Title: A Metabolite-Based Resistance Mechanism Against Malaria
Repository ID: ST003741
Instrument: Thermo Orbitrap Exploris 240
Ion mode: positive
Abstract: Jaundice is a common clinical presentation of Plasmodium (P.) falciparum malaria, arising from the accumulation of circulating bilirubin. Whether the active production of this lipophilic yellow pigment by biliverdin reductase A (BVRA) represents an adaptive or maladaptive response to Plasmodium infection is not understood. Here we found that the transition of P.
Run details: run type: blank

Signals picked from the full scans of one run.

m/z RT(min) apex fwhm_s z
306.894 11.39 1.7e4 39 -
75.102 11.39 1.2e4 6 -
480.334 11.39 1.1e4 27 -
644.493 11.39 1.1e4 46 -
74.105 11.39 1.0e4 20 -
153.138 11.39 1.0e4 25 -
313.837 11.41 1.1e4 40 -
296.865 11.41 1.1e4 15 -
184.144 11.41 9.7e3 10 -
74.098 11.42 6.7e4 10 -
368.865 11.42 1.3e4 57 -
73.084 11.42 1.2e4 42 -
241.184 11.44 1.6e4 18 -
173.107 11.44 9.8e3 9 -
310.230 11.44 9.3e3 20 -
139.050 11.45 1.8e4 37 -
276.195 11.45 1.1e4 27 -
144.065 11.47 1.4e4 16 -
288.180 11.47 1.1e4 14 -
127.123 11.47 1.1e4 58 -
365.345 11.47 1.1e4 14 -
345.231 11.47 1.0e4 24 -
278.893 11.47 1.0e4 15 -
142.122 11.47 9.9e3 28 -
382.279 11.47 9.7e3 33 -
332.318 11.48 1.0e4 86 -
157.170 11.50 1.2e4 152 -
211.199 11.50 1.1e4 14 -
129.138 11.50 9.9e3 8 -
280.211 11.50 9.3e3 17 -
312.253 11.52 1.1e4 7 -
207.159 11.52 1.0e4 73 -
286.237 11.52 9.8e3 17 -
524.360 11.53 1.2e4 12 -
337.314 11.53 1.0e4 5 -
324.883 11.55 1.2e4 48 -
202.998 11.55 1.0e4 42 -
236.947 11.55 9.8e3 34 -
332.916 11.55 9.6e3 12 -
161.165 11.56 1.0e4 14 -
